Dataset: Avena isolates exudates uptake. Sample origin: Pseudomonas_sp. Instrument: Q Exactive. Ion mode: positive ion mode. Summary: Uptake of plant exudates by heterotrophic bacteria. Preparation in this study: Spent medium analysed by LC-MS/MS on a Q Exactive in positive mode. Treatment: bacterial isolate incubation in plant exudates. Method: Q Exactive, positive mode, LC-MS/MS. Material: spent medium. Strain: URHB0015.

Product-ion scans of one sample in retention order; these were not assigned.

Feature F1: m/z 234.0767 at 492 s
112.0741 27
144.9936 100
234.0780 76

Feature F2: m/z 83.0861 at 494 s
53.0033 5
55.0554 100
83.0865 15

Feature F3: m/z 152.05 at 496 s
58.0663 16
59.0741 27
73.0593 2
107.0500 3
152.0478 100

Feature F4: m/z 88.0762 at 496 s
70.0662 28
72.0455 4
72.0818 12
88.0766 100

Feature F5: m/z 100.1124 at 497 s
55.0554 38
59.0615 13
83.0865 100
84.0899 4
100.1129 30

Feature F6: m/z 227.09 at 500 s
60.0455 100
61.0489 5
90.0559 10
107.0499 4
167.0545 9
227.0870 10

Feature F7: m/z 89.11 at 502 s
70.0662 17
72.0454 12
72.0818 100

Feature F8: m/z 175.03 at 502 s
98.9852 20
129.0220 20
129.1054 38
157.0172 69
175.0277 100

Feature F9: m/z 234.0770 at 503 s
112.0741 30
144.9937 100
214.8367 3
228.9096 3
234.0777 87

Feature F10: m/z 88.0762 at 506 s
70.0662 26
72.0455 4
72.0819 28
88.0767 100

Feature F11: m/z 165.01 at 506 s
62.9829 18
119.0196 32
124.0252 10
137.0300 9
142.0355 100
143.0369 8
160.0461 17

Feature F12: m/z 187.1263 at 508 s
62.9829 3
83.0865 16
88.0225 100
104.9931 32
143.0086 8
169.0612 4
187.1269 86

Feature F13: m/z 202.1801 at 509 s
52.0306 2
55.9709 2
62.0611 4
102.0925 20
135.9892 3
157.0506 5
159.9708 3
160.9997 2
177.9820 5
178.9835 2
179.9788 3
202.1808 100

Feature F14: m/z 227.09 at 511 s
60.0456 100
90.0558 9
114.9622 6
167.0547 17
227.0869 27

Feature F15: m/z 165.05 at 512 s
62.9829 33
101.0092 5
119.0196 40
124.0247 9
137.0302 11
142.0355 100
143.0364 11
160.0461 20

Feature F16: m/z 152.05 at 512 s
58.0663 16
59.0741 24
89.0605 2
134.0609 4
152.0479 100

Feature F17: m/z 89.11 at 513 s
70.0662 18
72.0454 11
72.0818 100

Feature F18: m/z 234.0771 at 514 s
112.0740 29
144.9937 100
234.0775 78

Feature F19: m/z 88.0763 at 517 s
70.0662 31
72.0454 4
72.0818 32
88.0766 100

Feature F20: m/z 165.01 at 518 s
62.9828 15
101.0092 7
119.0196 36
124.0251 12
137.0298 10
142.0355 100
143.0369 9
160.0460 22

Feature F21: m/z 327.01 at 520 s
84.0613 4
98.9850 100
112.1022 4
174.9930 47
186.0385 3
251.0002 14
273.7725 4
292.8520 3
304.1851 3

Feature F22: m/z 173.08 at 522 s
58.0713 3
59.9378 3
70.0661 3
89.0720 7
90.0749 6
128.1081 7
156.0659 9
158.2006 4
173.0794 100

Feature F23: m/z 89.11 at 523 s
70.0662 16
72.0454 10
72.0818 100

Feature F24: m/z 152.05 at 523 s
50.9363 2
58.0662 15
59.0741 24
73.9749 2
80.9965 2
134.0607 3
135.0558 3
152.0478 100

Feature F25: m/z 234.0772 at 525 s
112.0742 32
144.9936 100
234.0777 67

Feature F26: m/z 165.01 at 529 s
62.9828 28
88.1068 48
101.0093 6
119.0196 36
124.0249 8
137.0298 11
142.0355 100
143.0368 7
148.1275 42
160.0460 22

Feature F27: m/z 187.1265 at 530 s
83.0863 14
88.0225 100
104.9931 42
105.0488 3
142.0686 4
187.1263 86

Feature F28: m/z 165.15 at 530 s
62.9829 26
88.1068 67
101.0092 5
119.0196 40
120.0205 5
124.0251 10
137.0303 11
142.0356 100
143.0367 13
148.1276 58
160.0462 15

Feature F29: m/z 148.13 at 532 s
65.0396 9
88.1069 100
93.0343 3
121.0292 57
148.1275 77

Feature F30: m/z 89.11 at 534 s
70.0662 19
72.0455 9
72.0818 100
73.0852 3

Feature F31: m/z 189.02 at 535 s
88.0227 12
90.0182 12
125.0213 47
136.1390 8
149.0239 89
189.0195 100

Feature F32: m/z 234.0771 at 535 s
112.0742 18
144.9936 100
234.0779 73

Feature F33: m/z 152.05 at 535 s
58.0662 14
59.0740 20
89.0603 2
109.0916 2
134.0609 3
152.0478 100

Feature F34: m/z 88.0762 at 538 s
70.0661 28
72.0454 5
72.0818 32
88.0766 100

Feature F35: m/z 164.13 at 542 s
88.1069 8
101.0091 4
105.0344 3
119.0196 35
120.1027 6
124.0249 9
137.0302 13
142.0355 100
148.1276 6
160.0462 19
164.1288 76

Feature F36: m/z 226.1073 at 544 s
60.0455 100
90.0557 19
107.0499 4
160.9878 3
226.1085 26

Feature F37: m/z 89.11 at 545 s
70.0662 16
72.0455 11
72.0818 100

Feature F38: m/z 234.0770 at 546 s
112.0742 27
144.9936 100
234.0778 79

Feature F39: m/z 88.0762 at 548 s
70.0662 30
72.0455 4
72.0818 36
88.0766 100

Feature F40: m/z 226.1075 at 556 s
56.0508 4
60.0455 100
90.0560 21
107.0503 4
226.1082 21

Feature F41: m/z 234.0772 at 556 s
112.0739 28
144.9936 100
234.0778 77

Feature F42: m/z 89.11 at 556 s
70.0662 16
72.0455 10
72.0818 100

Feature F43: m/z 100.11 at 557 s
55.0554 30
56.9659 30
59.0615 100
60.0455 5
69.0345 4
71.9531 25
83.0865 61
100.1129 24

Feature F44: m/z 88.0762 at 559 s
70.0662 30
72.0454 4
72.0818 36
88.0766 100

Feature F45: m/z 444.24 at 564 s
64.0460 16
78.0193 16
103.0398 100
379.3509 18
444.2439 67

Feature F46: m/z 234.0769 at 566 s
112.0740 39
144.9935 100
234.0776 92

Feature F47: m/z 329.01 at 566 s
98.9850 100
104.9929 4
166.0727 29
174.9928 25
176.9903 10
247.0060 3
251.0012 5
252.9969 6

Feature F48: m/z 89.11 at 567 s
70.0662 18
72.0455 11
72.0818 100

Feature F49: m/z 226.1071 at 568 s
56.0504 3
60.0455 100
70.9863 3
76.9465 4
90.0561 14
114.9623 5
226.1077 22

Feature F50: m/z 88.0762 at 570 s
70.0662 30
72.0454 4
72.0818 34
88.0766 100

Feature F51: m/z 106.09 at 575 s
60.0456 6
70.0662 78
88.0766 100
106.0870 83

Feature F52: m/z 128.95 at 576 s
57.9611 19
58.0661 21
62.9827 100
69.0709 34
69.9848 23
82.0660 26
83.9647 23
84.0455 37

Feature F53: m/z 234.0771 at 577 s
103.0401 3
112.0741 33
144.9936 100
234.0779 87

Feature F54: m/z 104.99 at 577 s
58.0661 4
60.0455 12
70.0662 72
88.0766 100

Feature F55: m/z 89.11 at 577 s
70.0662 19
72.0455 13
72.0818 100
73.0852 3

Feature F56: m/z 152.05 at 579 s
58.0662 12
59.0741 18
121.0623 2
134.0604 2
152.0479 100

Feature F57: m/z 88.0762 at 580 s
70.0662 32
72.0455 4
72.0818 30
88.0766 100

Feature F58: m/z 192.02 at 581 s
59.9671 4
62.9829 5
103.0397 11
150.0268 5
162.0146 100

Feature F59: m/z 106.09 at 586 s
60.0455 19
70.0662 72
88.0767 100
106.0871 79

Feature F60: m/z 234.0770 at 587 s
103.0397 3
112.0741 26
144.9935 100
234.0779 86

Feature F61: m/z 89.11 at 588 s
70.0662 22
72.0454 13
72.0818 100
73.0851 3

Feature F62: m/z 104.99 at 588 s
53.0396 3
58.0662 3
60.0455 10
70.0662 78
88.0767 100

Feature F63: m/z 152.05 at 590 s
58.0663 14
59.0741 21
79.0223 1
89.0603 2
135.0445 3
152.0479 100
